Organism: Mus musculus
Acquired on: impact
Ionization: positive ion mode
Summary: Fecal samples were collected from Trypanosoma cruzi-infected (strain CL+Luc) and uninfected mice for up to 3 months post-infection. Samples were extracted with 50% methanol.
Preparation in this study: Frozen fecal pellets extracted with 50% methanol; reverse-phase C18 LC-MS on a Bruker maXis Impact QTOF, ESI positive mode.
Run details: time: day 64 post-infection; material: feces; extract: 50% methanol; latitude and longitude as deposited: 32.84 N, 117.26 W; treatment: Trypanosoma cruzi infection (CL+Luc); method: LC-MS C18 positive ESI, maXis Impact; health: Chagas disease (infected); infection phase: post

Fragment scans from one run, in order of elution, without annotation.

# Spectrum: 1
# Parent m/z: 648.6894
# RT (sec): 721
ProductMz       Relative [%]
648.693         100
645.182         25
645.436         21
645.689         19
646.429         13
645.941         11
489.322         7
646.934         7
380.254         7
583.393         6
END

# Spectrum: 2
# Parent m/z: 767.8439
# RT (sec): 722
ProductMz       Relative [%]
745.180         100
744.847         81
745.516         66
745.853         37
746.184         16
764.521         11
764.187         9
764.857         9
226.956         6
746.517         6
END

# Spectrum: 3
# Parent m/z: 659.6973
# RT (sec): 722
ProductMz       Relative [%]
659.696         100
496.335         5
424.275         5
511.342         5
438.292         5
467.309         4
409.269         4
656.441         4
554.377         4
569.380         4
END

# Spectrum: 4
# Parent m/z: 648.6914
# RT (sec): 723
ProductMz       Relative [%]
648.689         100
645.185         25
645.439         22
645.691         20
646.428         13
645.945         9
525.350         7
475.309         7
431.284         6
644.932         6
END

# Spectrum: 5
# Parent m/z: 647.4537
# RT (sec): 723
ProductMz       Relative [%]
644.936         100
645.185         84
645.436         79
645.689         44
645.937         31
518.343         23
489.330         19
554.365         19
431.286         17
540.357         16
END

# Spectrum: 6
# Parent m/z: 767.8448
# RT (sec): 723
ProductMz       Relative [%]
745.183         100
744.848         87
745.518         73
745.849         40
746.186         15
764.190         15
764.527         13
764.867         9
226.954         7
746.524         5
END

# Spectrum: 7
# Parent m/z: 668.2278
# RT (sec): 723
ProductMz       Relative [%]
666.210         100
666.461         97
665.959         77
226.955         43
666.713         33
525.350         31
563.366         24
496.331         23
409.264         22
497.337         21
END

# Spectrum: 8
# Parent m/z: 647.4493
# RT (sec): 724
ProductMz       Relative [%]
645.185         100
644.932         77
645.435         53
645.692         32
438.289         24
117.095         22
460.300         21
447.299         19
496.329         19
373.244         18
END

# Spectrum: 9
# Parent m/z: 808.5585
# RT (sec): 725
ProductMz       Relative [%]
808.559         100
175.136         5
467.316         5
117.095         5
475.312         4
380.248         4
562.375         4
157.126         4
533.346         4
744.852         4
END

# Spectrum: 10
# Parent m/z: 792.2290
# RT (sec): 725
ProductMz       Relative [%]
745.182         100
745.517         66
744.844         65
117.096         47
424.276         46
511.338         46
175.137         41
482.321         41
438.290         38
453.294         37
END

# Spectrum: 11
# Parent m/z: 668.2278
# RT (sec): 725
ProductMz       Relative [%]
666.209         100
666.458         84
665.954         79
666.708         53
226.957         49
467.313         46
447.286         34
525.353         34
563.368         31
409.271         28
END

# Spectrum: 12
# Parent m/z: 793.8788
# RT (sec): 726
ProductMz       Relative [%]
793.880         100
744.846         13
745.183         13
745.519         9
117.095         6
511.339         5
540.357         5
175.138         5
453.297         5
679.461         5
END

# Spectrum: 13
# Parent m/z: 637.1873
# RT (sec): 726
ProductMz       Relative [%]
637.188         100
634.180         57
634.432         43
633.928         40
634.685         23
226.955         22
525.358         16
634.926         15
158.971         12
117.097         11
END

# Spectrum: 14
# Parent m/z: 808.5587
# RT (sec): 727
ProductMz       Relative [%]
808.557         100
175.137         7
99.085          7
117.095         6
759.854         6
504.335         6
157.128         5
505.334         5
447.294         5
475.311         4
END

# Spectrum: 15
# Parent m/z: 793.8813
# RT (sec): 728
ProductMz       Relative [%]
793.881         100
745.182         11
744.847         9
745.519         7
482.314         5
117.095         5
453.294         5
496.332         5
511.338         5
438.292         5
END

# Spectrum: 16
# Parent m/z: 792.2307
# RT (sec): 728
ProductMz       Relative [%]
745.181         100
744.847         83
117.096         79
175.137         66
447.294         65
482.313         64
409.269         58
438.291         54
424.273         53
511.339         51
END

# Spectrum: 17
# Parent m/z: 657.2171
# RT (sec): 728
ProductMz       Relative [%]
117.096         100
496.336         89
525.352         71
431.283         66
380.248         62
467.314         61
541.349         58
438.286         52
548.362         49
99.085          48
END

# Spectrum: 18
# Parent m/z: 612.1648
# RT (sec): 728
ProductMz       Relative [%]
612.165         100
87.050          8
402.820         7
475.299         7
409.267         7
533.350         7
547.368         7
504.324         7
447.302         6
446.289         6
END

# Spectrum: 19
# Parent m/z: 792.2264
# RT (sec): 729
ProductMz       Relative [%]
745.183         100
117.096         100
482.317         78
175.137         77
453.295         77
467.314         75
438.292         70
679.459         66
99.085          66
380.249         63
END

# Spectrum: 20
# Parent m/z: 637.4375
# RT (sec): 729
ProductMz       Relative [%]
637.434         100
634.180         14
634.680         12
634.440         12
409.268         11
496.329         11
447.300         10
226.956         10
438.292         10
467.309         10
END

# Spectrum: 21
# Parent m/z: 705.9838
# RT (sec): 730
ProductMz       Relative [%]
703.721         100
703.467         77
702.979         66
117.096         63
703.974         62
702.730         58
175.137         48
703.229         45
555.363         44
670.702         43
END

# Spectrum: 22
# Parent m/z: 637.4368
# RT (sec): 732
ProductMz       Relative [%]
637.435         100
226.956         43
158.969         18
634.433         13
634.180         9
634.676         9
496.326         8
409.276         8
117.097         8
467.314         8
END

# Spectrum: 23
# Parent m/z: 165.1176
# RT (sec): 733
ProductMz       Relative [%]
107.065         100
124.091         71
148.093         14
163.106         8
66.042          6
109.085         5
END
